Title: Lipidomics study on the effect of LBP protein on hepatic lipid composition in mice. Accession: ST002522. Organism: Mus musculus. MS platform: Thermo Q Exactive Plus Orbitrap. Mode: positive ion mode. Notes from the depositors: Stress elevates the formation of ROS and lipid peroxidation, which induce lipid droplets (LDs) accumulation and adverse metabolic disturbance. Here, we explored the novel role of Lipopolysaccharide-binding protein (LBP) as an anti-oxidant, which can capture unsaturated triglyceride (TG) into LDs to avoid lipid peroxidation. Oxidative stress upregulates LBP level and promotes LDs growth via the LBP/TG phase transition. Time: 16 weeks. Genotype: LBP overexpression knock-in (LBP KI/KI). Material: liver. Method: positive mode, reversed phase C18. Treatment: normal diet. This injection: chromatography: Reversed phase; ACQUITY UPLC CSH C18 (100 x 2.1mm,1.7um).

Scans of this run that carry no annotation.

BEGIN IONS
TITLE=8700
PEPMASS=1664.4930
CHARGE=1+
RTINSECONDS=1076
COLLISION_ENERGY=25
551.5057 11
573.4869 16
579.5367 7
601.5190 8
801.7015 6
827.7134 5
828.7141 6
829.7289 92
830.7342 9
855.7452 14
856.7465 18
857.7597 100
858.7618 4
883.7687 5
884.7791 6
885.7844 4
END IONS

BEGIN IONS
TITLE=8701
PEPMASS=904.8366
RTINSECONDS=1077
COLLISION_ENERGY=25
81.0708 11
83.0865 6
95.0865 13
97.1021 6
109.1020 9
123.1177 5
265.2538 6
267.2690 4
577.5220 5
579.5378 15
603.5375 100
604.5392 4
605.5535 56
607.5677 32
631.5690 22
END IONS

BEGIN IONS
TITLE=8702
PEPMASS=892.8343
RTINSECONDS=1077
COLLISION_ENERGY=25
81.0710 12
83.0865 12
85.1020 9
88.1132 10
95.0865 17
97.1021 11
109.1019 13
111.1179 7
123.1178 6
265.2536 8
267.2704 6
577.5214 18
579.5344 21
591.5374 100
593.5530 96
605.5537 89
607.5679 6
619.5679 43
END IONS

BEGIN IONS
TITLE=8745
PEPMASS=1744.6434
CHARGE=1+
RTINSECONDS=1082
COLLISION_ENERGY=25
95.0865 4
579.5368 100
580.5405 19
607.5682 59
608.5721 11
END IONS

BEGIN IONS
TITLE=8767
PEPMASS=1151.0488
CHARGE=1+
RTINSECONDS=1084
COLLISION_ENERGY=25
102.1286 100
END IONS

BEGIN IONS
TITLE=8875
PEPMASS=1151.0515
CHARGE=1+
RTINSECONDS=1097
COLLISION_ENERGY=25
102.1286 100
END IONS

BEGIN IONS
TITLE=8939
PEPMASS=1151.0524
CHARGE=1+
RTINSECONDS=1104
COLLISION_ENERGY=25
102.1286 100
END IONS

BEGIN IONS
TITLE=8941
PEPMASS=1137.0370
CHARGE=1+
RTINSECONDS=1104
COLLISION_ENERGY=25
88.1130 100
END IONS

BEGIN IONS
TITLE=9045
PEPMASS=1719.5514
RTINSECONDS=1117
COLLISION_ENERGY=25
551.5044 5
579.5363 12
580.5405 9
581.5446 5
599.5024 6
601.5189 9
627.5339 5
855.7449 26
856.7497 8
857.7591 58
858.7642 9
883.7755 100
884.7790 18
885.7904 17
911.8087 5
END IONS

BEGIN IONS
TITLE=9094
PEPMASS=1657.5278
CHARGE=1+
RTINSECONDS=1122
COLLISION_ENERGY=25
239.2379 7
551.5052 100
577.5210 66
END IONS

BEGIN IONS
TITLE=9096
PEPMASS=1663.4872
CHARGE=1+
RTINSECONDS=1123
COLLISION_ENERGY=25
551.5055 10
552.5089 4
573.4872 12
577.5214 6
599.5034 9
829.7282 58
830.7321 11
855.7434 100
856.7470 19
END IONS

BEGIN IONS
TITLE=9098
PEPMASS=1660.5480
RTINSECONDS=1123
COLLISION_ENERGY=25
81.0708 4
83.0864 4
95.0864 7
109.1019 5
239.2378 8
551.5052 100
552.5085 66
553.5117 19
577.5210 38
578.5244 42
579.5334 38
580.5388 6
END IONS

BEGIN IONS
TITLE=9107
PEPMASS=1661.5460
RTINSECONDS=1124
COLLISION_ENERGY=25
81.0708 5
83.0864 5
85.1021 4
95.0864 7
109.1020 5
239.2378 10
551.5054 100
552.5087 77
553.5120 21
577.5214 14
578.5246 22
579.5344 55
580.5394 29
END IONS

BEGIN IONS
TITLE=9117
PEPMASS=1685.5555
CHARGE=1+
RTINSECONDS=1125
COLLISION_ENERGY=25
95.0864 6
239.2379 8
551.5053 100
552.5093 5
577.5211 75
578.5250 7
579.5367 62
605.5529 38
END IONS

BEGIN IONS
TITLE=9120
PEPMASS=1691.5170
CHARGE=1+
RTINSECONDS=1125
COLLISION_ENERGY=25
95.0861 10
239.2379 9
551.5057 45
552.5088 53
553.5120 28
573.4875 10
579.5370 71
580.5402 100
581.5434 57
582.5463 13
599.5038 8
829.7289 51
830.7328 10
855.7446 54
856.7473 13
857.7595 33
883.7755 90
884.7783 22
END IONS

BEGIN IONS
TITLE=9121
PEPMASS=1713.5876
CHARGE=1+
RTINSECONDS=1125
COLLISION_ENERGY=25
95.0864 6
239.2378 5
551.5052 34
577.5211 47
578.5246 7
579.5364 100
580.5406 4
605.5526 48
END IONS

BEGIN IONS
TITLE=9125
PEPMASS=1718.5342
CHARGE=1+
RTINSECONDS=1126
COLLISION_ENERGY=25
95.0863 5
551.5052 12
552.5090 12
553.5121 7
577.5206 8
578.5245 10
579.5353 44
580.5395 46
581.5430 25
582.5460 8
601.5193 9
605.5521 9
606.5566 11
607.5627 15
608.5679 9
857.7596 56
883.7753 100
884.7780 5
END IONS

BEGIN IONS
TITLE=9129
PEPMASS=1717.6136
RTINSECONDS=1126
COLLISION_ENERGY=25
81.0708 6
83.0865 6
95.0864 9
109.1020 6
239.2378 7
551.5055 28
552.5087 29
553.5117 12
577.5212 19
578.5247 28
579.5354 100
580.5397 97
581.5430 43
582.5461 10
605.5529 22
606.5562 33
607.5626 31
608.5680 12
END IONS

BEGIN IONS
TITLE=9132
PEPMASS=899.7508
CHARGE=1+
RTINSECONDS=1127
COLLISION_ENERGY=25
88.1128 7
141.1828 6
204.0781 6
268.3381 7
489.5688 7
527.8346 7
728.0960 9
899.7598 100
END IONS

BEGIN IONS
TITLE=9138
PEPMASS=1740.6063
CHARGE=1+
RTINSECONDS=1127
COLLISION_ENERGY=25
81.0709 5
83.0864 5
95.0865 8
97.1021 5
109.1020 5
239.2377 4
265.2536 5
551.5060 6
577.5215 80
578.5249 9
579.5370 95
580.5408 11
603.5370 10
605.5532 100
606.5565 12
END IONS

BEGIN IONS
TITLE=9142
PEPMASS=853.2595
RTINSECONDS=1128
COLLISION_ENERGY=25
95.0864 6
239.2380 7
551.5054 53
579.5369 100
END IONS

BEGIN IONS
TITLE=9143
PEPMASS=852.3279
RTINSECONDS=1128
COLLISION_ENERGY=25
144.8731 14
229.9217 15
257.1335 14
283.9575 15
496.5027 15
551.5044 63
552.5113 21
577.5214 31
578.5255 65
579.5363 100
END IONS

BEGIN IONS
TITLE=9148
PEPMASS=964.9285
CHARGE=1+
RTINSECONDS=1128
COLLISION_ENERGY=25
102.1286 100
END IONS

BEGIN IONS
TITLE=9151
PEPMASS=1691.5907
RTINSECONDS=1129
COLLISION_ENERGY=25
81.0708 5
85.1021 5
95.0863 8
109.1020 5
239.2377 7
551.5054 42
552.5089 57
553.5118 31
554.5148 7
579.5368 67
580.5402 100
581.5431 60
582.5466 14
829.7299 5
855.7444 16
856.7470 6
857.7590 11
883.7766 8
END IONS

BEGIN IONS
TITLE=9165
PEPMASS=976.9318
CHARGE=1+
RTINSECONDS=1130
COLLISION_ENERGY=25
88.1130 100
102.1285 4
END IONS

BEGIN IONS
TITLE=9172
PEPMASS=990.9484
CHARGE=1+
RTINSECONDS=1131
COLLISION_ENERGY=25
102.1286 100
127.0729 4
END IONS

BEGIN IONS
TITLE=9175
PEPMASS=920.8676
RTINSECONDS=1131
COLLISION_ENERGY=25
81.0708 11
83.0865 9
85.1020 7
88.1130 82
95.0864 16
97.1021 11
109.1020 11
123.1178 8
267.2696 5
577.5181 18
579.5320 6
593.5512 17
605.5529 46
607.5683 25
619.5692 100
621.5844 63
633.5858 19
647.6008 43
END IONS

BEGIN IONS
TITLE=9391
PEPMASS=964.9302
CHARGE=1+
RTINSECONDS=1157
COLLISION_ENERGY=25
85.1022 5
102.1286 100
END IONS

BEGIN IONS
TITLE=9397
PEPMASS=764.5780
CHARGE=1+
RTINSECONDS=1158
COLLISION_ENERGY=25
102.1286 100
END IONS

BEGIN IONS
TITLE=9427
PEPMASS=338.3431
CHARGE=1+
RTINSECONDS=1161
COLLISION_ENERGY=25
81.0707 13
83.0864 17
85.1021 9
95.0865 18
97.1020 22
100.0766 8
109.1020 12
111.0814 8
111.1177 12
114.0921 9
121.1020 11
123.1184 7
135.1178 12
142.1233 10
149.1332 11
303.3053 26
321.3161 38
338.3423 100
END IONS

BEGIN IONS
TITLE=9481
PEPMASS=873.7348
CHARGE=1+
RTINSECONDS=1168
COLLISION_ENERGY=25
126.0866 6
225.2803 6
282.0325 6
352.9276 6
472.0442 7
575.4989 7
609.5714 7
873.7476 100
END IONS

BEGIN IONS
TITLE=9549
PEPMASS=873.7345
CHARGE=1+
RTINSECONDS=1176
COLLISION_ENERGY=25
81.0710 7
110.9261 7
229.7450 9
464.4049 7
600.5073 8
775.6496 7
873.7454 100
END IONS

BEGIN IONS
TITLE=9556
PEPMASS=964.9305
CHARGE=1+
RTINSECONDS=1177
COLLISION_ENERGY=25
85.1023 5
102.1286 100
END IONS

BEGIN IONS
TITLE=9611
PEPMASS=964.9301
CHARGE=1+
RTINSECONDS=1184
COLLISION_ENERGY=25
85.1022 4
102.1286 100
END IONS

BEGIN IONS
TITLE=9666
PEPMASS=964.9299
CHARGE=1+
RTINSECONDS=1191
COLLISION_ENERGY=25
85.1021 5
102.1286 100
END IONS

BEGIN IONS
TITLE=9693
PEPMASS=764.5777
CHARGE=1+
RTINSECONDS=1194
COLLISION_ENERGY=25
102.1286 100
END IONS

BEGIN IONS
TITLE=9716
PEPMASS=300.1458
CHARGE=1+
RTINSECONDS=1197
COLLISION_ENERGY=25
75.0346 1
75.0384 1
89.0604 1
106.0655 1
109.1016 1
110.9117 1
133.0868 1
245.8454 1
282.1335 1
300.1454 100
END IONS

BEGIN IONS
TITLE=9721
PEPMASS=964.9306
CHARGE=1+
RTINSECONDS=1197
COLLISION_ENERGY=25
85.1021 4
102.1286 100
END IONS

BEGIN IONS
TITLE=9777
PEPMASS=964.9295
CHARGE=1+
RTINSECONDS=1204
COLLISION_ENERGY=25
85.1022 4
102.1286 100
END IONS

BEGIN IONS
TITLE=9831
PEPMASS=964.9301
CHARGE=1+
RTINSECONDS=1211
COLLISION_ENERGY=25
85.1021 5
102.1286 100
END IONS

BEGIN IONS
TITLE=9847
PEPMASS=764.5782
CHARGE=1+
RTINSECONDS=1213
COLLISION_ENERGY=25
102.1286 100
END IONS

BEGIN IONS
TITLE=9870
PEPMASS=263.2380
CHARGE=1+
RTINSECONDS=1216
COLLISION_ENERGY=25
81.0709 22
93.0709 11
95.0865 25
107.0866 10
109.1022 22
119.0866 11
121.1021 16
123.1177 16
133.1018 13
135.1177 12
147.1175 10
149.1334 12
161.1333 12
163.1490 9
175.1494 10
178.9574 21
245.2278 63
263.2375 100
END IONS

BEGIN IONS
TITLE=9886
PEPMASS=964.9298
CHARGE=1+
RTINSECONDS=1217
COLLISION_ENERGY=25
102.1286 100
END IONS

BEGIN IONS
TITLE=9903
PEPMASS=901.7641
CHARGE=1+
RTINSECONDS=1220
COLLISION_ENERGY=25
262.1079 7
297.7144 10
601.5201 19
602.5238 28
736.5051 7
901.7610 100
END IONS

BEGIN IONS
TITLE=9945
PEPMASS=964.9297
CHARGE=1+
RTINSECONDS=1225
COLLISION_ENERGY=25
88.1127 5
102.1286 100
END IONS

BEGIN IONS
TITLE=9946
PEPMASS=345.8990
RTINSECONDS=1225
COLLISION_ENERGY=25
90.9776 100
158.9646 6
277.9122 10
END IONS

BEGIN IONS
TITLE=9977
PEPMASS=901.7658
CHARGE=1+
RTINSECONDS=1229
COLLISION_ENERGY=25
81.0712 7
89.0606 11
90.9774 10
110.9178 8
158.9655 8
168.0173 7
177.1141 8
226.9536 6
319.9679 8
342.8217 8
454.8654 6
601.5200 14
602.5240 9
604.5347 7
628.5492 7
901.7593 100
END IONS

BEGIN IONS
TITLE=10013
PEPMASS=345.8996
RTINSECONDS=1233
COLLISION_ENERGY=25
90.9776 100
158.9649 7
277.9105 10
302.0194 5
END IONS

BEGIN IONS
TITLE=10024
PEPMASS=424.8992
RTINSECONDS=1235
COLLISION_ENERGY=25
89.0607 5
90.9775 58
220.9353 100
239.1509 5
288.9228 59
END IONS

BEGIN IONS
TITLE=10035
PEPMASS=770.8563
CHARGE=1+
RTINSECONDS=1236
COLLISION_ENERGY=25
90.9774 8
158.9647 15
226.9523 100
294.9390 7
362.9272 27
430.9159 12
END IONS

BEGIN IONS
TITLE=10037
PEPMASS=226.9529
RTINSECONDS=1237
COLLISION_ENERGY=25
90.9776 100
158.9648 15
END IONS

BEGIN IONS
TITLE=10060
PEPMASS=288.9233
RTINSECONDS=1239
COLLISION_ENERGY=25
90.9775 100
220.9353 49
END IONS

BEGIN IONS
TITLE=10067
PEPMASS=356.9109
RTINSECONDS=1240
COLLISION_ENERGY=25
90.9775 56
220.9352 100
227.9867 4
288.9226 36
END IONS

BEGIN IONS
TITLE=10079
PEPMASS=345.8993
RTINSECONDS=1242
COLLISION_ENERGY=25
90.9776 100
158.9652 6
277.9107 9
END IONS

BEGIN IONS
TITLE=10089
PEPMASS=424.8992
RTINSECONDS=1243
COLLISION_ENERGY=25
90.9776 46
220.9355 100
288.9232 66
END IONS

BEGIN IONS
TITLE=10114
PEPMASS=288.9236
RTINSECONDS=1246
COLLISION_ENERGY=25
90.9776 100
220.9355 51
END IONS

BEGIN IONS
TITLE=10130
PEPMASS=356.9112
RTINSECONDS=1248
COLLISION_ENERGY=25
90.9776 58
220.9356 100
288.9228 36
311.2950 4
END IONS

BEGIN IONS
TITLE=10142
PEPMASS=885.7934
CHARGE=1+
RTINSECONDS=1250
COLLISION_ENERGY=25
89.0601 1
90.9776 2
110.9132 1
175.0439 1
226.9535 1
347.9654 1
385.8285 1
535.0549 1
579.5399 6
601.5173 8
607.5707 4
629.5523 6
761.2827 1
885.7911 100
END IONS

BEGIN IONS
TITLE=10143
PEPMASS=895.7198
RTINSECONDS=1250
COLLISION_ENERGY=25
89.0607 68
90.9773 100
158.9659 84
226.9521 78
283.9437 69
303.2184 61
END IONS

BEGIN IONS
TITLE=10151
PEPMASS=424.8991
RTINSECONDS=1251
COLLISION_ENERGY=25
90.9776 60
164.9213 5
220.9354 100
227.8126 5
288.9230 65
END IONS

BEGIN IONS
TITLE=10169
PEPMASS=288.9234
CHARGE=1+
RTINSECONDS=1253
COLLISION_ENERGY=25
90.9776 100
220.9355 52
END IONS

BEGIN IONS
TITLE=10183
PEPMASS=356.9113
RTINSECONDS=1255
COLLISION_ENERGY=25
90.9775 55
220.9355 100
288.9225 38
END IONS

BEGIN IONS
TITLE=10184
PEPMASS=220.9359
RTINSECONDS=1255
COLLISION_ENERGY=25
90.9776 100
END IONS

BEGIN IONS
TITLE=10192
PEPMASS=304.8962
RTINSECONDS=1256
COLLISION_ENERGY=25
90.9776 100
106.9512 6
236.9086 8
END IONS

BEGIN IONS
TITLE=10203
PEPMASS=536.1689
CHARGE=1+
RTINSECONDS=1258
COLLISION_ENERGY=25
91.0585 4
149.0455 7
167.0563 25
239.0959 10
281.0524 11
299.0628 100
344.9779 15
359.0296 14
415.0375 26
503.1089 11
END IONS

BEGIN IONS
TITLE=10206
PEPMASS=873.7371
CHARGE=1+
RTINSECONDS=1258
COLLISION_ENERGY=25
82.9938 14
90.9772 16
108.9647 13
133.0862 17
212.9226 16
227.7942 19
227.8166 23
355.8221 16
546.0305 15
706.3754 14
873.7341 100
END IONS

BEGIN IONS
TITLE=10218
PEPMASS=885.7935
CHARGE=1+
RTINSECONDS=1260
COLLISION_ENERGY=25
135.1381 1
168.0105 1
186.1250 1
452.7487 1
579.5366 7
601.5176 8
607.5719 3
629.5487 6
836.3288 1
885.7904 100
END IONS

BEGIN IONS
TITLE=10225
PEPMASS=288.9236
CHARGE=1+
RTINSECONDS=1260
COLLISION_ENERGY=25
90.9775 100
220.9354 50
END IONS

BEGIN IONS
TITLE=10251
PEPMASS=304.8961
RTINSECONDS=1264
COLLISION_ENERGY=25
90.9776 100
106.9515 5
236.9079 9
END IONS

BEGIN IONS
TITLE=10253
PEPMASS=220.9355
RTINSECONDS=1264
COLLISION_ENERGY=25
90.9776 100
END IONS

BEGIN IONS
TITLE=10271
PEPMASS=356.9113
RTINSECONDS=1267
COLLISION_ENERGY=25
80.9480 5
90.9776 75
129.0999 5
144.8770 5
153.1782 5
209.2352 5
220.9128 6
220.9354 100
228.7750 8
265.2578 5
288.9235 38
311.2982 6
END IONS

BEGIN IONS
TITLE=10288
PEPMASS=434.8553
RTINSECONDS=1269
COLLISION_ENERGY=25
90.9776 79
127.9335 10
220.9355 100
255.8440 10
288.9229 33
326.1213 10
393.4192 10
END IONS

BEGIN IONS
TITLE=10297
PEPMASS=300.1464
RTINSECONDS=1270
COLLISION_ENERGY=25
75.0340 2
109.9334 2
113.9264 2
125.1675 2
175.8464 2
213.0673 2
216.9513 4
234.9622 5
246.2320 2
265.1833 3
300.1456 100
END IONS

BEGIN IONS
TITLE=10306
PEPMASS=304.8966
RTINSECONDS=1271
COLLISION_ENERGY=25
90.9776 100
151.8852 4
236.9091 9
END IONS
